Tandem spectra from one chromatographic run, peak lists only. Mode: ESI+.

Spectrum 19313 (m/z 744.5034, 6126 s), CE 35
407.380 ... 20
509.445 ... 45
527.391 ... 100
545.340 ... 95
563.263 ... 60
698.450 ... 24
709.345 ... 48
725.725 ... 72
726.564 ... 63
727.682 ... 74

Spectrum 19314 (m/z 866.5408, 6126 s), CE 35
389.369 ... 42
443.513 ... 41
553.727 ... 44
605.084 ... 36
665.268 ... 37
719.285 ... 61
830.501 ... 70
836.215 ... 32
847.642 ... 100
848.720 ... 88

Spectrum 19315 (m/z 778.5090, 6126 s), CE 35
398.116 ... 41
549.631 ... 35
594.491 ... 43
641.764 ... 39
665.419 ... 38
733.603 ... 38
735.401 ... 45
736.746 ... 63
762.307 ... 100
763.072 ... 47

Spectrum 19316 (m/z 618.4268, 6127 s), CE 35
221.027 ... 28
352.293 ... 59
365.202 ... 11
431.389 ... 12
472.414 ... 14
525.438 ... 100
526.527 ... 28
538.474 ... 59
599.568 ... 79
600.489 ... 45

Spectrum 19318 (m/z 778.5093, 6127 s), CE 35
282.174 ... 34
501.159 ... 33
548.321 ... 44
715.718 ... 100
719.810 ... 53
721.635 ... 42
750.337 ... 32
759.276 ... 51
759.940 ... 80
761.137 ... 63

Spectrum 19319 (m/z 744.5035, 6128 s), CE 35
407.476 ... 36
415.714 ... 46
449.415 ... 57
467.481 ... 45
535.244 ... 38
644.556 ... 68
683.706 ... 100
725.824 ... 43
726.694 ... 39
727.551 ... 42

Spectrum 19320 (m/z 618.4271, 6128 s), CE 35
221.037 ... 21
352.336 ... 51
365.305 ... 14
391.443 ... 11
472.428 ... 9
525.438 ... 100
526.411 ... 25
538.401 ... 41
599.480 ... 62
600.570 ... 49

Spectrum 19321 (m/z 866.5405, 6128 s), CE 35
431.010 ... 38
571.614 ... 44
661.009 ... 36
763.655 ... 44
778.935 ... 39
807.707 ... 50
821.451 ... 100
847.814 ... 98
848.643 ... 98
849.501 ... 39

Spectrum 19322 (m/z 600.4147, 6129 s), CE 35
221.154 ... 40
299.207 ... 22
391.345 ... 38
431.408 ... 24
507.394 ... 53
508.412 ... 22
563.478 ... 22
564.563 ... 28
581.529 ... 93
582.478 ... 100

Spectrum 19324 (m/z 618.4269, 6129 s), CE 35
221.192 ... 21
352.331 ... 41
365.394 ... 9
391.375 ... 12
525.423 ... 100
526.524 ... 20
538.436 ... 16
581.482 ... 13
599.508 ... 72
600.499 ... 29

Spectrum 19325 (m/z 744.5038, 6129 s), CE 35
396.823 ... 18
407.257 ... 50
449.342 ... 29
597.171 ... 23
683.546 ... 19
685.474 ... 30
709.486 ... 22
725.997 ... 100
726.777 ... 27
727.847 ... 21

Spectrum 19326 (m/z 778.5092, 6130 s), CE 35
397.970 ... 20
435.333 ... 30
663.029 ... 35
689.682 ... 20
697.416 ... 38
714.909 ... 21
732.874 ... 21
733.542 ... 44
759.789 ... 100
760.750 ... 27

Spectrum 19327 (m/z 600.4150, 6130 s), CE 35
221.165 ... 51
223.243 ... 20
237.163 ... 18
299.197 ... 18
391.249 ... 25
431.438 ... 21
507.337 ... 40
564.567 ... 28
581.507 ... 100
582.492 ... 71

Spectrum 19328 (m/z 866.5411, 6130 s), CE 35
533.091 ... 33
536.580 ... 48
611.671 ... 38
702.359 ... 34
791.724 ... 35
805.919 ... 72
831.370 ... 35
847.781 ... 60
848.742 ... 100
849.883 ... 36

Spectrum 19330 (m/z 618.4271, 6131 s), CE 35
221.153 ... 20
299.345 ... 10
352.343 ... 55
391.398 ... 11
525.509 ... 100
526.546 ... 32
538.442 ... 38
581.488 ... 12
599.544 ... 55
600.495 ... 46

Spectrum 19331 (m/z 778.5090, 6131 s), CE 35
312.125 ... 25
607.619 ... 27
619.766 ... 33
689.991 ... 25
693.530 ... 29
697.628 ... 28
719.629 ... 37
731.860 ... 53
759.732 ... 100
761.076 ... 35

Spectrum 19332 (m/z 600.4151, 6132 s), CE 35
209.131 ... 17
221.190 ... 58
299.289 ... 26
419.389 ... 24
431.284 ... 19
507.404 ... 36
563.537 ... 26
564.434 ... 24
581.504 ... 100
582.487 ... 78

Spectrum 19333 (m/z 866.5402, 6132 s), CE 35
319.223 ... 32
555.237 ... 54
588.824 ... 34
684.839 ... 89
691.668 ... 30
740.144 ... 30
821.776 ... 35
833.653 ... 30
847.867 ... 100
849.224 ... 30

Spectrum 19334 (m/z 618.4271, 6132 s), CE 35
221.060 ... 18
352.249 ... 100
353.341 ... 15
378.426 ... 14
472.383 ... 18
525.533 ... 15
526.461 ... 48
538.410 ... 61
600.462 ... 56
601.566 ... 21

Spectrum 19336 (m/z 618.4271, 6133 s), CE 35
221.131 ... 27
225.149 ... 10
352.331 ... 55
391.253 ... 13
525.438 ... 100
526.416 ... 26
538.366 ... 39
581.573 ... 16
599.439 ... 57
600.450 ... 42

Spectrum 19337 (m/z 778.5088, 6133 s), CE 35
510.211 ... 24
559.723 ... 22
719.548 ... 100
720.591 ... 28
733.572 ... 49
734.519 ... 24
742.397 ... 27
751.908 ... 22
759.522 ... 26
760.786 ... 100

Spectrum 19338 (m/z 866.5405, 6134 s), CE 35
535.396 ... 31
554.639 ... 25
555.331 ... 30
561.482 ... 28
630.677 ... 24
737.707 ... 23
805.857 ... 30
830.984 ... 56
847.712 ... 100
848.716 ... 72

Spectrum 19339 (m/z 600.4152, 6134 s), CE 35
221.236 ... 39
223.165 ... 19
365.426 ... 24
431.336 ... 20
507.484 ... 35
508.488 ... 22
563.535 ... 19
564.541 ... 23
581.469 ... 100
582.482 ... 89

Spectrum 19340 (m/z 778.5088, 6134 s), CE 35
389.755 ... 63
507.526 ... 50
533.337 ... 74
552.299 ... 56
580.874 ... 71
704.941 ... 62
719.777 ... 69
734.569 ... 100
744.597 ... 62
762.552 ... 56

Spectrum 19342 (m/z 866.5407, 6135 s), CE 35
446.513 ... 20
503.540 ... 26
595.972 ... 18
621.462 ... 26
667.280 ... 26
696.936 ... 19
753.790 ... 32
785.067 ... 18
847.726 ... 37
848.961 ... 100

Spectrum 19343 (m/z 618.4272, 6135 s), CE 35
221.189 ... 19
352.327 ... 38
391.414 ... 11
524.863 ... 12
525.463 ... 100
526.526 ... 22
538.449 ... 13
581.450 ... 15
599.521 ... 67
600.524 ... 26

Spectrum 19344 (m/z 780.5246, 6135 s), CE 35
287.230 ... 30
369.299 ... 21
413.444 ... 22
455.111 ... 27
551.282 ... 36
665.655 ... 22
721.342 ... 20
761.711 ... 23
762.609 ... 100
763.783 ... 20

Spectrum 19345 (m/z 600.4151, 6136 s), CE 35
209.205 ... 25
211.173 ... 19
221.143 ... 64
299.289 ... 21
365.434 ... 20
391.377 ... 18
507.454 ... 35
508.499 ... 24
581.479 ... 100
582.487 ... 70

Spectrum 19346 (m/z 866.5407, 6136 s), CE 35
503.446 ... 15
504.664 ... 5
521.259 ... 23
667.404 ... 6
685.052 ... 68
686.201 ... 8
831.302 ... 7
848.491 ... 9
849.220 ... 100
850.367 ... 10

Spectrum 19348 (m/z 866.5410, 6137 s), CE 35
281.307 ... 33
503.518 ... 34
553.392 ... 45
587.365 ... 45
684.912 ... 57
693.453 ... 42
728.169 ... 46
848.062 ... 37
848.896 ... 100
849.526 ... 66

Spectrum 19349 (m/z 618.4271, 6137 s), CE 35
221.230 ... 20
225.190 ... 8
352.242 ... 44
459.415 ... 8
525.443 ... 100
526.460 ... 30
538.479 ... 27
581.430 ... 13
599.458 ... 62
600.470 ... 41

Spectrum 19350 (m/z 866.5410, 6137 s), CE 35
485.525 ... 5
503.450 ... 11
520.748 ... 4
521.372 ... 25
667.148 ... 7
685.112 ... 56
686.154 ... 11
813.240 ... 4
849.170 ... 100
850.258 ... 22

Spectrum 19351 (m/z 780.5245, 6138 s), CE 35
346.876 ... 50
436.362 ... 81
475.208 ... 84
477.130 ... 49
500.364 ... 41
692.275 ... 48
738.116 ... 80
761.872 ... 75
762.744 ... 100
763.932 ... 52

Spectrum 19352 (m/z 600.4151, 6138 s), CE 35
209.124 ... 14
221.109 ... 42
223.130 ... 13
387.361 ... 13
391.272 ... 26
419.359 ... 20
507.353 ... 49
563.491 ... 14
581.494 ... 100
582.525 ... 61

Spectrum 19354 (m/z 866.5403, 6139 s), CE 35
503.494 ... 9
521.051 ... 25
667.555 ... 21
685.086 ... 29
737.570 ... 9
806.951 ... 9
813.399 ... 10
831.321 ... 10
847.766 ... 26
849.169 ... 100

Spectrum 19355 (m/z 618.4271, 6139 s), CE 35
221.223 ... 21
225.174 ... 11
352.347 ... 53
472.378 ... 10
525.429 ... 100
526.454 ... 30
538.359 ... 48
581.415 ... 10
599.470 ... 60
600.498 ... 43

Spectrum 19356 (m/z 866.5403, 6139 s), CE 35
503.333 ... 18
521.207 ... 20
522.235 ... 10
667.148 ... 9
685.216 ... 67
686.156 ... 17
831.320 ... 9
848.787 ... 32
849.408 ... 100
850.306 ... 33

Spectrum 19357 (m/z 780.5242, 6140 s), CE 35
500.406 ... 25
560.711 ... 43
588.442 ... 28
590.707 ... 26
613.739 ... 42
655.583 ... 25
725.673 ... 30
733.742 ... 35
761.535 ... 46
762.682 ... 100

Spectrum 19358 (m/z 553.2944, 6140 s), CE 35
158.994 ... 9
161.116 ... 7
235.225 ... 5
243.182 ... 5
277.196 ... 100
319.107 ... 37
323.245 ... 3
377.200 ... 7
393.269 ... 3
535.382 ... 4

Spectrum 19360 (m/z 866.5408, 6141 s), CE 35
485.452 ... 23
503.406 ... 44
685.071 ... 59
729.587 ... 20
807.809 ... 21
821.950 ... 22
825.424 ... 20
847.306 ... 20
848.284 ... 23
849.157 ... 100

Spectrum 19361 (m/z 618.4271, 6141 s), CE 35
221.204 ... 20
352.282 ... 43
391.269 ... 9
472.175 ... 11
525.442 ... 100
526.458 ... 29
538.428 ... 25
581.540 ... 11
599.524 ... 65
600.507 ... 37

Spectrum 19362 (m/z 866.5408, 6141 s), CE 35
503.400 ... 18
521.263 ... 31
667.370 ... 12
685.223 ... 71
686.169 ... 11
733.641 ... 8
831.202 ... 16
848.537 ... 9
849.197 ... 100
850.215 ... 12

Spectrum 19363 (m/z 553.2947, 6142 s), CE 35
159.059 ... 8
161.140 ... 10
235.089 ... 4
243.034 ... 4
277.203 ... 100
319.126 ... 33
377.319 ... 7
393.296 ... 4
534.515 ... 2
535.370 ... 5

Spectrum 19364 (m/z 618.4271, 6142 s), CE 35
221.125 ... 18
352.270 ... 100
353.230 ... 15
391.354 ... 16
472.296 ... 22
525.603 ... 18
526.472 ... 59
538.438 ... 67
600.523 ... 87
601.638 ... 21

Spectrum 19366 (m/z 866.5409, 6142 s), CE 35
485.472 ... 37
548.581 ... 34
553.313 ... 40
617.439 ... 38
658.478 ... 30
685.372 ... 39
806.329 ... 34
830.803 ... 25
847.702 ... 26
849.176 ... 100

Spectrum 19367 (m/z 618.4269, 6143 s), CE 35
221.064 ... 16
225.184 ... 8
352.283 ... 41
525.436 ... 100
526.532 ... 25
538.432 ... 23
581.512 ... 16
582.460 ... 7
599.502 ... 50
600.450 ... 42

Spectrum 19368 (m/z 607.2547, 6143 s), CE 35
487.314 ... 4
519.376 ... 18
529.313 ... 4
547.340 ... 100
548.360 ... 11
561.308 ... 3
575.465 ... 4
579.411 ... 100
580.469 ... 13
589.442 ... 5

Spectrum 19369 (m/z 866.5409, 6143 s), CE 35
485.488 ... 15
503.418 ... 36
521.172 ... 33
667.211 ... 16
685.186 ... 100
686.311 ... 9
831.198 ... 12
848.662 ... 19
849.263 ... 98
850.331 ... 9

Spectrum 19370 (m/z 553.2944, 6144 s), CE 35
277.235 ... 100
287.113 ... 26
317.231 ... 16
319.174 ... 26
377.406 ... 23
493.299 ... 19
495.299 ... 22
517.392 ... 19
534.557 ... 76
535.591 ... 43

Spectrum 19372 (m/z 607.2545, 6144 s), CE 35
487.374 ... 4
519.370 ... 15
529.343 ... 3
547.337 ... 97
548.434 ... 10
561.325 ... 3
575.408 ... 3
579.380 ... 100
580.350 ... 13
589.455 ... 6

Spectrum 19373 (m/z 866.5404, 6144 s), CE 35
503.273 ... 98
521.028 ... 46
684.959 ... 40
699.307 ... 37
731.614 ... 63
739.538 ... 42
793.760 ... 31
807.443 ... 64
848.777 ... 100
849.468 ... 83

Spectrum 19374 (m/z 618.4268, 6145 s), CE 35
221.095 ... 18
225.228 ... 7
233.101 ... 6
352.362 ... 24
525.418 ... 100
526.527 ... 22
538.304 ... 12
581.518 ... 10
599.506 ... 62
600.517 ... 42

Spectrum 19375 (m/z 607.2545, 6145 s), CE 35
519.357 ... 15
520.389 ... 6
529.246 ... 4
547.370 ... 100
548.409 ... 38
549.405 ... 4
561.361 ... 4
579.394 ... 98
580.439 ... 36
589.342 ... 6

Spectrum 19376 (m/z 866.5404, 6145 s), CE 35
485.439 ... 18
503.384 ... 38
521.186 ... 33
667.317 ... 26
684.707 ... 18
685.334 ... 61
686.345 ... 9
831.201 ... 14
849.183 ... 100
850.024 ... 16

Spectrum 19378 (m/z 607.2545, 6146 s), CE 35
487.501 ... 4
519.367 ... 19
529.261 ... 3
547.358 ... 99
548.372 ... 12
561.341 ... 3
575.433 ... 4
579.383 ... 100
580.412 ... 14
589.348 ... 6

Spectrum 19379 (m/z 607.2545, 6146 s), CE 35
487.319 ... 4
519.363 ... 16
520.472 ... 6
529.273 ... 3
547.362 ... 100
548.399 ... 39
561.312 ... 3
579.361 ... 100
580.402 ... 38
589.362 ... 6

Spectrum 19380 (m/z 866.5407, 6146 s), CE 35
485.539 ... 41
503.285 ... 27
667.204 ... 24
685.165 ... 58
701.231 ... 18
739.575 ... 14
821.485 ... 21
847.197 ... 17
848.172 ... 23
849.137 ... 100

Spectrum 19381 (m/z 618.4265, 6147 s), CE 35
221.112 ... 26
352.284 ... 24
391.335 ... 7
459.363 ... 7
525.441 ... 100
526.517 ... 24
538.399 ... 13
581.441 ... 14
599.472 ... 63
600.556 ... 41

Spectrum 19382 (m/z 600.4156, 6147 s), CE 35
221.132 ... 76
237.195 ... 22
299.271 ... 24
365.383 ... 20
391.374 ... 22
507.404 ... 61
508.491 ... 40
520.502 ... 35
581.523 ... 100
582.467 ... 93

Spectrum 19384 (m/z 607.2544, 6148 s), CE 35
487.301 ... 5
519.378 ... 17
529.320 ... 3
547.334 ... 100
548.387 ... 13
561.408 ... 3
575.467 ... 3
579.361 ... 99
580.398 ... 13
589.329 ... 7

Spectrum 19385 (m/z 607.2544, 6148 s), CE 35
487.447 ... 3
519.362 ... 15
520.386 ... 6
547.372 ... 100
548.382 ... 40
561.409 ... 4
575.305 ... 3
579.379 ... 100
580.390 ... 37
589.327 ... 6

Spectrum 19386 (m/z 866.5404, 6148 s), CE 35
485.529 ... 35
503.559 ... 46
649.323 ... 30
667.409 ... 28
680.221 ... 19
685.210 ... 100
831.330 ... 30
847.490 ... 20
848.835 ... 57
849.566 ... 69

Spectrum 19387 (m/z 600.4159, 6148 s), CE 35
221.213 ... 52
237.257 ... 22
299.226 ... 22
325.332 ... 23
352.305 ... 28
507.442 ... 82
508.530 ... 23
520.412 ... 40
581.515 ... 100
582.468 ... 95

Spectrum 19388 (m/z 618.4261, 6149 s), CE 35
221.102 ... 17
225.138 ... 10
299.234 ... 7
352.339 ... 9
391.315 ... 10
525.486 ... 100
526.392 ... 12
581.609 ... 16
599.455 ... 80
600.703 ... 52

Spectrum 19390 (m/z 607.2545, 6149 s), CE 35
487.320 ... 4
519.385 ... 14
529.377 ... 3
547.364 ... 100
548.417 ... 12
561.440 ... 4
575.482 ... 3
579.405 ... 96
580.448 ... 14
589.401 ... 6

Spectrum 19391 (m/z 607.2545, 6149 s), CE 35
487.359 ... 3
519.375 ... 15
520.394 ... 6
547.383 ... 100
548.391 ... 33
561.366 ... 4
575.359 ... 5
579.380 ... 97
580.402 ... 37
589.369 ... 5

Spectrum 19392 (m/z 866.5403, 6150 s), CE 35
485.475 ... 40
503.294 ... 43
521.264 ... 33
631.716 ... 10
649.536 ... 22
667.416 ... 36
685.265 ... 100
847.619 ... 16
848.778 ... 51
849.412 ... 46

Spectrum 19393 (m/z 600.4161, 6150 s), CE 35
221.099 ... 54
247.212 ... 22
287.319 ... 17
299.298 ... 24
365.298 ... 17
507.386 ... 76
508.466 ... 38
520.402 ... 42
581.487 ... 95
582.483 ... 100

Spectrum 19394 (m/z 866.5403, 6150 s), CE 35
485.435 ... 39
503.370 ... 54
521.297 ... 66
649.389 ... 13
667.327 ... 15
684.511 ... 16
685.183 ... 100
686.265 ... 20
849.213 ... 86
850.183 ... 27

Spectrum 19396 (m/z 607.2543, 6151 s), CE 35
487.325 ... 4
519.346 ... 16
529.376 ... 4
547.380 ... 100
548.371 ... 14
561.411 ... 3
575.422 ... 3
579.367 ... 100
580.343 ... 14
589.346 ... 6

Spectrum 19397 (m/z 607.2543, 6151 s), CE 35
487.296 ... 4
519.339 ... 15
520.425 ... 7
547.322 ... 100
548.381 ... 39
561.325 ... 3
575.479 ... 3
579.422 ... 93
580.376 ... 35
589.307 ... 6

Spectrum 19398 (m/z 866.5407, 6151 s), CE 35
485.588 ... 42
503.246 ... 78
521.345 ... 76
649.631 ... 14
667.121 ... 31
685.085 ... 100
795.854 ... 14
831.032 ... 24
847.828 ... 32
849.051 ... 57

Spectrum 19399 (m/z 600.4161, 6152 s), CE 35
221.118 ... 49
237.222 ... 23
299.339 ... 22
391.422 ... 23
507.395 ... 95
508.404 ... 42
520.441 ... 42
564.573 ... 31
581.497 ... 100
582.438 ... 94

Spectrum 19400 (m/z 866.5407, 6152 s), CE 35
485.512 ... 26
503.392 ... 51
521.119 ... 45
649.447 ... 13
667.343 ... 19
685.124 ... 100
686.246 ... 13
831.174 ... 10
849.248 ... 84
850.234 ... 15

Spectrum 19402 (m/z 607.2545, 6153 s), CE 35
487.311 ... 5
519.388 ... 17
529.262 ... 3
547.388 ... 100
548.321 ... 12
561.374 ... 3
575.346 ... 3
579.377 ... 97
580.446 ... 14
589.357 ... 6

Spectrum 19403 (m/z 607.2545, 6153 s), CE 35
487.355 ... 4
519.369 ... 15
520.346 ... 5
547.382 ... 100
548.357 ... 34
561.484 ... 4
575.443 ... 3
579.361 ... 95
580.387 ... 37
589.338 ... 6

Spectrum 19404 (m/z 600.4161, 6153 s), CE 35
221.177 ... 51
255.142 ... 22
352.272 ... 20
365.335 ... 19
391.290 ... 19
507.427 ... 69
508.428 ... 19
520.544 ... 33
581.482 ... 73
582.484 ... 100

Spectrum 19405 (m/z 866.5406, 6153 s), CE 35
503.352 ... 52
660.936 ... 30
685.050 ... 100
688.537 ... 30
806.525 ... 48
819.850 ... 34
831.312 ... 38
847.687 ... 36
848.750 ... 69
849.407 ... 53

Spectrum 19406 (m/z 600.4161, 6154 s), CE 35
221.148 ... 31
237.227 ... 18
255.290 ... 19
299.226 ... 19
383.273 ... 19
508.424 ... 27
520.370 ... 32
564.461 ... 20
582.481 ... 100
583.462 ... 51

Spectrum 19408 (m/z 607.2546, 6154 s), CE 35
487.248 ... 4
519.353 ... 14
529.280 ... 3
547.368 ... 100
548.393 ... 10
561.399 ... 3
575.449 ... 3
579.363 ... 93
580.404 ... 12
589.281 ... 5

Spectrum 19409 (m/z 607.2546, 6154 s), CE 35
487.362 ... 4
519.363 ... 17
520.479 ... 6
529.325 ... 4
547.373 ... 98
548.342 ... 40
561.377 ... 3
579.392 ... 100
580.398 ... 37
589.350 ... 6

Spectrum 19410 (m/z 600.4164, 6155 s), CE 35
221.195 ... 49
255.220 ... 23
263.265 ... 18
352.387 ... 20
507.440 ... 65
508.513 ... 26
520.486 ... 35
567.448 ... 23
581.484 ... 100
582.523 ... 94

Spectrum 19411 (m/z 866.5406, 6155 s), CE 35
485.475 ... 24
503.423 ... 33
601.708 ... 24
691.546 ... 31
775.811 ... 24
791.841 ... 23
807.512 ... 58
821.827 ... 26
847.607 ... 100
848.705 ... 49

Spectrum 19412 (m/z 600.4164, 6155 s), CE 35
209.019 ... 21
221.122 ... 42
255.004 ... 25
299.297 ... 21
313.345 ... 22
383.280 ... 20
508.410 ... 23
520.438 ... 33
582.460 ... 100
583.494 ... 82

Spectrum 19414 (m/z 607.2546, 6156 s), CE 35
487.329 ... 3
519.345 ... 15
529.250 ... 2
547.356 ... 100
548.340 ... 12
561.549 ... 2
575.334 ... 3
579.379 ... 92
580.446 ... 11
589.378 ... 5

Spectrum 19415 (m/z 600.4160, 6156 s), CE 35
221.095 ... 47
237.103 ... 22
255.093 ... 29
285.320 ... 20
299.214 ... 20
507.404 ... 48
508.546 ... 30
520.397 ... 29
581.449 ... 76
582.494 ... 100

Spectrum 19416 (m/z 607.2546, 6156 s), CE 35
487.336 ... 4
519.344 ... 17
520.376 ... 5
547.339 ... 100
548.363 ... 38
561.339 ... 4
575.287 ... 4
579.379 ... 93
580.433 ... 36
589.384 ... 7

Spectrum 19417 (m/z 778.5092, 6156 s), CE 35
239.188 ... 31
605.482 ... 34
718.506 ... 39
719.734 ... 40
721.503 ... 50
731.859 ... 41
746.645 ... 38
759.834 ... 100
760.763 ... 40
761.622 ... 33

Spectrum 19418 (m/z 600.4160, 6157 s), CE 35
221.084 ... 40
237.231 ... 15
255.221 ... 37
352.357 ... 24
383.254 ... 15
490.508 ... 17
508.490 ... 22
520.424 ... 28
582.494 ... 100
583.436 ... 57

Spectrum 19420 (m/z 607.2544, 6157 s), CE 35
487.358 ... 4
519.380 ... 15
529.338 ... 3
547.351 ... 100
548.418 ... 13
561.350 ... 4
575.454 ... 3
579.405 ... 94
580.375 ... 14
589.330 ... 7

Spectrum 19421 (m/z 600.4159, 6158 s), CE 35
209.154 ... 20
221.143 ... 42
233.163 ... 20
237.132 ... 22
255.223 ... 24
507.448 ... 60
508.346 ... 24
520.465 ... 23
581.476 ... 98
582.491 ... 100

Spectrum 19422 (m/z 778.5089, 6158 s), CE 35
451.455 ... 31
467.214 ... 38
491.670 ... 29
511.982 ... 33
717.674 ... 41
719.343 ... 65
733.056 ... 27
741.890 ... 29
759.589 ... 67
760.688 ... 100

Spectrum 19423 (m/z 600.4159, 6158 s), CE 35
209.172 ... 18
221.195 ... 33
255.190 ... 21
383.241 ... 16
508.364 ... 32
520.251 ... 21
564.402 ... 16
567.404 ... 16
582.409 ... 100
583.434 ... 46

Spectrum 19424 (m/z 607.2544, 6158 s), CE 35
487.304 ... 3
519.360 ... 16
520.340 ... 6
529.250 ... 3
547.357 ... 100
548.400 ... 33
575.383 ... 4
579.365 ... 99
580.402 ... 37
589.319 ... 7

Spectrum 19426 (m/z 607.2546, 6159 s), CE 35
487.390 ... 5
519.377 ... 14
529.369 ... 2
547.342 ... 100
548.361 ... 14
561.469 ... 4
575.274 ... 3
579.383 ... 99
580.338 ... 13
589.306 ... 7

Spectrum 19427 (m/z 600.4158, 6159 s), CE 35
221.114 ... 32
233.164 ... 16
255.194 ... 19
383.385 ... 17
507.358 ... 45
508.433 ... 23
564.490 ... 18
567.492 ... 16
581.472 ... 65
582.459 ... 100

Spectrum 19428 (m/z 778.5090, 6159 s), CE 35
376.067 ... 21
493.199 ... 29
515.459 ... 33
585.750 ... 22
623.259 ... 26
678.724 ... 28
720.997 ... 26
732.813 ... 23
733.970 ... 100
758.237 ... 30

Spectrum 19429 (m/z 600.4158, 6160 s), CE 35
221.109 ... 27
255.207 ... 29
299.288 ... 19
352.347 ... 20
365.296 ... 20
508.475 ... 23
520.395 ... 25
564.549 ... 24
582.503 ... 100
583.548 ... 32

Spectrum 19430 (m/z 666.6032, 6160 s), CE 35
335.669 ... 2
621.696 ... 2
647.711 ... 100
648.783 ... 13

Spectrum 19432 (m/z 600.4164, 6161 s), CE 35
221.187 ... 45
223.165 ... 25
255.186 ... 24
299.195 ... 21
352.359 ... 19
507.426 ... 62
508.541 ... 22
567.526 ... 24
581.493 ... 100
582.473 ... 97

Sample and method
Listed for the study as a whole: Petroselinum crispum, blank sample
Mass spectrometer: LTQ-FT (Thermo Fisher Scientific)
Sample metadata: organism: Petroselinum crispum; tissue: shoot; cultivar: Paramount
Study: LC-MS analysis of parsley
Accession: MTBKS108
